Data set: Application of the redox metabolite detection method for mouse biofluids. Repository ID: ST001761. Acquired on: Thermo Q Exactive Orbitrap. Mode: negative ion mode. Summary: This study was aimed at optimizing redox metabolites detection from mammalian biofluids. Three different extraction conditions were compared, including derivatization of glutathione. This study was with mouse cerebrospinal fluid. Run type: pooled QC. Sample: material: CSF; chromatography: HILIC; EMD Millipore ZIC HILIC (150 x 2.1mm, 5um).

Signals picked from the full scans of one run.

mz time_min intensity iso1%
556.807 19.18 4.0e4 -
576.803 19.18 5.1e4 -
478.858 19.18 4.5e4 -
423.871 19.18 2.8e4 -
715.757 19.18 2.7e4 -
135.030 19.21 3.4e5 9
386.881 19.21 4.0e4 -
152.989 19.21 3.4e4 -
735.752 19.21 3.4e4 -
505.834 19.21 2.8e4 -
654.788 19.21 2.8e4 -
560.818 19.21 2.7e4 -
682.771 19.23 3.7e4 -
103.040 19.23 3.0e4 -
768.741 19.23 2.9e4 -
788.738 19.26 4.4e4 -
495.835 19.26 2.7e4 -
439.863 19.28 6.4e4 -
845.730 19.33 3.4e4 -
894.703 19.33 2.8e4 -
110.025 19.36 2.2e5 -
117.019 19.36 2.1e5 -
129.019 19.36 1.4e5 -
825.063 19.36 5.9e4 -
767.752 19.36 3.9e4 -
966.351 19.36 3.3e4 -
93.019 19.36 3.3e4 -
683.777 19.36 2.8e4 -
212.002 19.36 2.7e4 -
825.231 19.38 6.1e4 -
838.729 19.38 4.8e4 -
82.975 19.38 3.4e4 -
825.397 19.38 3.4e4 -
121.041 19.38 3.1e4 -
896.709 19.38 2.8e4 -
134.986 19.41 6.4e4 -
878.713 19.41 3.8e4 -
134.047 19.41 3.0e4 -
100.989 19.41 3.0e4 -
803.073 19.43 7.4e4 -
228.942 19.43 3.8e4 -
931.361 19.43 3.0e4 -
169.123 19.43 3.0e4 -
950.692 19.46 1.5e5 25
686.280 19.46 7.4e4 -
966.016 19.46 7.1e4 -
838.396 19.46 5.8e4 -
96.977 19.46 5.5e4 -
874.051 19.46 4.2e4 -
898.710 19.46 3.8e4 -
224.083 19.46 2.8e4 -
983.676 19.48 1.0e5 -
909.038 19.48 4.9e4 90
220.147 19.48 4.0e4 -
826.734 19.48 3.2e4 -
790.076 19.48 3.1e4 -
107.050 19.48 2.9e4 -
802.739 19.51 1.7e5 -
395.969 19.51 6.1e4 -
944.361 19.51 4.8e4 -
306.985 19.51 4.6e4 -
257.981 19.51 4.0e4 -
771.748 19.53 3.1e5 -
453.850 19.53 1.2e5 -
293.920 19.53 6.4e4 -
894.705 19.53 4.0e4 -
896.042 19.53 4.0e4 -
917.704 19.53 2.8e4 -
123.056 19.53 2.7e4 -
791.744 19.56 2.9e5 18
368.384 19.56 1.1e5 -
207.953 19.56 1.0e5 -
100.002 19.56 8.1e4 -
633.297 19.56 6.5e4 75
256.927 19.56 5.1e4 -
560.818 19.56 3.7e4 -
803.407 19.56 3.3e4 -
665.780 19.59 4.0e5 14
685.778 19.59 3.9e5 -
115.076 19.59 3.5e5 8
738.760 19.59 3.3e5 -
89.024 19.59 3.2e5 -
844.727 19.59 2.6e5 -
897.708 19.59 2.2e5 -
110.025 19.59 2.1e5 -
838.062 19.59 1.8e5 -
873.382 19.59 1.7e5 -
401.370 19.59 1.6e5 9
526.828 19.59 8.1e4 -
613.300 19.59 8.0e4 -
970.688 19.59 6.3e4 -
878.214 19.59 5.9e4 -
188.930 19.59 4.7e4 -
122.963 19.59 4.6e4 -
169.087 19.59 4.0e4 -
951.194 19.59 4.0e4 -
314.918 19.59 3.9e4 -
402.884 19.59 3.1e4 -
167.961 19.59 3.0e4 -
523.820 19.59 2.9e4 -
683.443 19.60 9.4e4 -
508.836 19.60 3.7e4 -
80.012 19.61 1.8e5 -
908.706 19.61 1.7e5 -
754.087 19.61 1.4e5 -
895.373 19.61 1.3e5 -
246.942 19.61 1.2e5 -
732.095 19.61 1.2e5 -
190.944 19.61 9.4e4 -
864.723 19.61 8.3e4 -
208.954 19.61 6.3e4 -
898.210 19.61 5.9e4 -
185.971 19.61 5.4e4 -
547.828 19.61 5.3e4 -
84.991 19.61 3.3e4 -
230.936 19.64 1.3e5 -
253.927 19.64 8.3e4 -
190.955 19.64 7.0e4 -
228.944 19.64 6.4e4 -
860.720 19.64 5.6e4 -
82.975 19.64 5.6e4 -
399.884 19.64 4.2e4 -
162.966 19.64 4.1e4 -
931.027 19.64 4.1e4 97
186.972 19.64 4.0e4 -
188.948 19.64 4.0e4 -
456.940 19.64 3.9e4 -
838.730 19.64 3.8e4 -
227.948 19.64 3.1e4 -
277.925 19.66 9.9e4 -
96.988 19.66 3.9e5 -
652.791 19.66 1.3e5 -
187.955 19.66 9.6e4 -
348.888 19.66 8.5e4 -
336.901 19.66 8.1e4 -
232.925 19.66 6.7e4 -
792.245 19.66 6.1e4 -
895.707 19.66 5.6e4 -
686.780 19.66 5.0e4 -
480.853 19.66 5.0e4 -
270.942 19.66 4.8e4 -
100.990 19.66 3.3e4 -
124.002 19.66 3.0e4 -
121.041 19.66 2.9e4 -
400.841 19.66 2.8e4 -
296.919 19.66 2.8e4 -
768.086 19.66 2.7e4 -
401.871 19.69 2.1e5 34
272.922 19.69 2.1e5 -
314.900 19.69 9.4e4 -
101.989 19.69 8.4e4 -
306.922 19.69 7.4e4 -
484.850 19.69 7.4e4 -
202.953 19.69 6.7e4 -
719.767 19.69 6.6e4 -
878.715 19.69 4.7e4 -
188.948 19.69 4.6e4 -
100.982 19.69 4.4e4 -
172.142 19.69 3.0e4 -
182.989 19.69 3.0e4 -
270.929 19.69 3.0e4 -
99.045 19.69 2.8e4 -
296.908 19.71 6.8e4 -
229.935 19.71 2.4e5 -
860.052 19.71 2.0e5 -
739.262 19.71 7.0e4 -
979.347 19.71 6.5e4 -
102.990 19.71 6.4e4 -
204.971 19.71 6.1e4 -
359.892 19.71 5.5e4 -
343.897 19.71 4.7e4 -
240.950 19.71 3.6e4 -
162.954 19.71 3.4e4 -
632.795 19.73 3.9e5 -
96.988 19.74 4.2e5 -
559.815 19.74 3.3e5 -
877.712 19.74 2.3e5 -
789.408 19.74 1.8e5 -
579.811 19.74 1.5e5 -
348.388 19.74 1.3e5 -
129.019 19.74 1.2e5 -
171.960 19.74 1.2e5 -
767.418 19.74 1.1e5 -
944.027 19.74 1.1e5 -
758.758 19.74 9.3e4 -
200.957 19.74 9.3e4 -
772.249 19.74 7.9e4 63
666.282 19.74 7.5e4 -
719.266 19.74 6.8e4 -
789.742 19.74 6.2e4 -
931.195 19.74 5.0e4 -
134.973 19.74 4.7e4 -
228.922 19.74 4.3e4 -
158.989 19.74 3.9e4 -
874.050 19.74 3.9e4 -
220.147 19.74 3.3e4 -
187.098 19.74 3.3e4 -
335.900 19.76 1.4e5 -
696.774 19.76 5.6e4 -
115.076 19.76 2.9e5 -
873.717 19.76 7.1e4 -
845.229 19.76 6.4e4 -
560.317 19.76 5.6e4 -
122.972 19.76 4.7e4 -
410.960 19.76 3.8e4 -
389.877 19.76 3.1e4 -
269.928 19.76 2.7e4 -
179.056 19.76 2.7e4 -
145.984 19.79 5.5e4 -
100.989 19.79 4.8e4 -
825.397 19.79 3.9e4 -
898.710 19.79 3.9e4 -
313.918 19.81 6.2e4 -
237.932 19.81 5.1e4 -
465.856 19.81 2.8e4 -
860.386 19.84 7.2e4 -
803.407 19.84 3.7e4 -
790.076 19.84 3.2e4 -
134.047 19.84 3.0e4 -
684.781 19.84 2.9e4 -
984.179 19.84 2.9e4 -
333.899 19.84 2.8e4 -
295.405 19.84 2.8e4 -
93.019 19.84 2.7e4 -
450.842 19.89 3.7e4 -
894.703 19.89 3.5e4 -
788.738 19.89 2.9e4 -
739.762 19.94 5.0e4 -
821.721 19.96 3.0e4 -
874.704 19.96 2.7e4 -
219.969 19.99 5.0e4 -
417.856 19.99 4.5e4 -
905.695 19.99 3.8e4 -
235.963 19.99 3.6e4 -
746.747 20.01 5.6e4 -
779.734 20.01 5.3e4 -
843.387 20.01 3.9e4 -
808.063 20.01 3.1e4 -
356.885 20.01 3.1e4 -
726.751 20.04 6.1e4 -
799.731 20.04 5.0e4 -
832.715 20.04 4.9e4 -
311.891 20.04 4.6e4 -
682.771 20.04 3.8e4 -
291.895 20.04 3.6e4 -
556.807 20.04 3.5e4 -
523.820 20.04 3.4e4 -
93.019 20.04 3.1e4 -
958.679 20.04 3.1e4 -
629.787 20.04 2.9e4 -
830.054 20.04 2.8e4 -
662.772 20.04 2.8e4 -
620.786 20.06 6.7e4 -
852.715 20.06 4.7e4 -
885.699 20.06 4.3e4 -
640.781 20.08 6.5e4 34
693.765 20.08 5.4e4 -
673.769 20.08 5.4e4 24
344.877 20.09 6.5e4 -
734.738 20.09 6.4e4 -
364.874 20.09 5.1e4 -
567.802 20.09 3.9e4 -
576.803 20.09 3.7e4 -
503.823 20.09 3.4e4 -
416.947 20.11 5.7e4 -
355.873 20.11 9.7e4 -
375.869 20.11 8.4e4 -
840.705 20.11 6.8e4 -
946.670 20.11 5.5e4 -
456.940 20.11 5.3e4 -
397.860 20.11 4.6e4 -
152.989 20.11 2.9e4 -
531.806 20.11 2.9e4 -
681.756 20.11 2.9e4 -
754.736 20.11 2.7e4 -
408.855 20.14 1.5e5 15
562.800 20.14 6.9e4 -
176.028 20.14 6.3e4 -
434.843 20.14 4.1e4 -
116.960 20.16 2.4e5 -
96.978 20.16 4.6e4 -
405.847 20.16 3.6e4 -
246.904 20.16 2.8e4 -
456.835 20.18 1.3e5 -
522.806 20.18 9.0e4 -
628.773 20.18 8.3e4 -
416.842 20.19 2.4e5 6
350.870 20.19 2.0e5 8
644.747 20.19 4.5e4 -
310.878 20.21 2.4e5 5
363.860 20.21 5.3e4 -
538.780 20.21 5.3e4 -
372.861 20.21 3.3e4 -
856.679 20.21 3.0e4 -
578.774 20.21 2.8e4 -
750.714 20.21 2.8e4 -
306.985 20.26 1.1e5 -
432.816 20.26 1.0e5 -
257.981 20.26 8.8e4 -
432.921 20.26 6.2e4 28
472.809 20.26 6.2e4 -
244.906 20.29 3.1e5 -
96.977 20.29 5.6e4 -
424.829 20.29 3.3e4 -
366.844 20.31 1.2e5 -
488.782 20.33 3.5e4 -
326.852 20.34 1.5e5 6
134.047 20.34 3.2e4 -
410.825 20.34 3.0e4 -
554.755 20.34 2.7e4 -
448.790 20.38 6.8e4 -
138.942 20.41 1.6e5 -
169.087 20.41 3.0e4 -
156.952 20.44 8.0e4 -
260.880 20.47 2.0e5 -
382.818 20.47 7.6e4 -
139.976 20.47 2.9e4 -
143.108 20.49 4.2e5 -
115.076 20.49 2.7e5 -
150.002 20.49 2.8e4 -
182.931 20.52 5.8e4 -
262.878 20.52 3.2e4 -
328.850 20.52 3.1e4 -
94.993 20.54 3.5e5 -
220.887 20.54 3.0e5 -
72.970 20.54 1.7e5 -
504.756 20.54 3.1e4 -
198.905 20.54 3.0e4 -
160.949 20.57 1.7e5 -
276.854 20.57 9.7e4 -
236.861 20.57 9.7e4 -
464.764 20.57 4.3e4 -
398.792 20.57 3.9e4 -
282.903 20.57 3.8e4 -
222.885 20.59 4.5e4 -
342.826 20.62 9.7e4 -
118.958 20.62 5.1e4 -
154.916 20.62 4.3e4 -
278.852 20.62 3.1e4 -
360.827 20.62 2.8e4 -
94.993 20.64 3.4e5 -
358.800 20.64 4.2e4 -
95.986 20.67 4.5e4 -
162.960 20.69 8.3e4 -
134.047 20.69 3.1e4 -
135.030 20.72 2.6e5 -
270.893 20.74 4.0e4 -
96.977 20.79 4.8e4 -
410.825 20.89 3.6e4 -
